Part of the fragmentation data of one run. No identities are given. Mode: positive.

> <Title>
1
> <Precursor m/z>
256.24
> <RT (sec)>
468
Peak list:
[256.27,100]
[189.17,6]
[84.29,3]
[248.20,3]
[178.99,3]
[196.95,3]
[206.03,3]
[109.10,3]
[135.73,3]
[220.33,3]
[252.54,3]
[123.12,3]
[146.45,3]
[186.16,3]

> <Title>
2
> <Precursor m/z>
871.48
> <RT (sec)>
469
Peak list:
[871.57,100]
[533.25,27]
[593.28,25]
[592.27,16]
[594.27,11]
[868.56,10]
[791.88,8]
[534.26,8]
[509.06,8]
[517.26,7]
[645.23,7]
[429.29,7]
[520.25,7]
[831.78,7]

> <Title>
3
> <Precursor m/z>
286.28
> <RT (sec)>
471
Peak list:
[286.31,100]
[220.93,14]
[284.30,7]
[284.34,6]
[245.12,4]
[150.97,4]
[265.14,4]
[261.16,3]
[211.25,3]
[222.74,3]
[211.08,3]
[268.20,3]
[163.15,3]
[251.99,3]

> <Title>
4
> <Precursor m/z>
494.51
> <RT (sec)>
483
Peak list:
[494.57,100]
[288.92,22]
[226.95,10]
[432.85,8]
[183.07,6]
[279.33,6]
[491.40,6]
[492.76,5]
[211.05,5]
[389.87,5]
[305.13,5]
[451.65,5]
[465.46,5]
[411.04,5]

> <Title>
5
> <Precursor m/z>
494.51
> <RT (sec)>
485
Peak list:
[494.57,100]
[288.92,18]
[226.95,11]
[452.50,8]
[469.28,8]
[133.96,7]
[453.13,7]
[460.30,7]
[98.97,7]
[156.89,7]
[134.09,7]
[354.04,7]
[392.06,7]
[437.31,7]

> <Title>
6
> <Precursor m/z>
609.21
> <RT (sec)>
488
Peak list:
[609.27,100]
[476.22,16]
[485.24,14]
[477.23,11]
[487.21,11]
[532.24,10]
[490.21,10]
[521.25,10]
[577.26,10]
[518.23,9]
[531.24,9]
[592.25,9]
[551.25,8]
[519.23,8]

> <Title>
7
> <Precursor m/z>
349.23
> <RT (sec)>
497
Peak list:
[349.27,100]
[221.12,14]
[249.15,12]
[235.13,6]
[149.09,6]
[290.93,5]
[333.24,5]
[180.44,5]
[315.24,4]
[315.75,4]
[302.10,4]
[319.42,4]
[242.64,4]
[282.90,4]

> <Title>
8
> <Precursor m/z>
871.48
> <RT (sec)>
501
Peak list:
[593.28,100]
[871.57,60]
[592.27,58]
[533.26,51]
[594.28,44]
[595.26,19]
[534.26,15]
[535.27,14]
[209.08,13]
[580.70,10]
[868.61,10]
[216.92,10]
[549.28,10]
[532.17,10]

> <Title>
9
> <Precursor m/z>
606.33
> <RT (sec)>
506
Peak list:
[559.23,100]
[591.26,92]
[603.40,62]
[531.23,61]
[504.24,38]
[499.22,38]
[550.26,35]
[551.26,33]
[592.26,32]
[606.39,31]
[532.24,29]
[485.24,28]
[235.13,28]
[598.94,27]

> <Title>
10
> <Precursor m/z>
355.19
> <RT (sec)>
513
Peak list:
[355.23,100]
[355.28,12]
[288.92,11]
[220.94,7]
[313.29,6]
[331.30,4]
[307.98,4]
[185.26,3]
[250.07,3]
[265.75,3]
[353.27,3]
[223.82,3]
[132.60,3]
[303.80,3]

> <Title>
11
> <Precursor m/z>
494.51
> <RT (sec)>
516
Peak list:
[494.57,100]
[288.92,14]
[226.95,7]
[356.91,5]
[281.37,4]
[175.96,3]
[220.93,3]
[54.48,3]
[62.72,3]
[113.13,3]
[355.54,3]
[422.31,3]
[324.61,3]
[221.14,3]

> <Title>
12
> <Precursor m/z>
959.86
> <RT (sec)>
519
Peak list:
[959.96,100]
[226.95,14]
[539.25,11]
[690.98,10]
[559.37,9]
[480.24,8]
[624.83,8]
[226.66,7]
[270.66,7]
[484.17,7]
[723.73,7]
[879.20,7]
[883.72,7]
[834.95,7]

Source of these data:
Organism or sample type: Cyanobacteria
Mass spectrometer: maXis
Preparation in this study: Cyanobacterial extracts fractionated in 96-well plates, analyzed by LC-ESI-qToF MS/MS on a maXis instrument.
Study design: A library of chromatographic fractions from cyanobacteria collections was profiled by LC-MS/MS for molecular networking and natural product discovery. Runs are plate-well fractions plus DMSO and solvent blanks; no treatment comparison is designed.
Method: LC-ESI-qToF MS/MS, maXis
Dataset: Cyanobacteria
Repository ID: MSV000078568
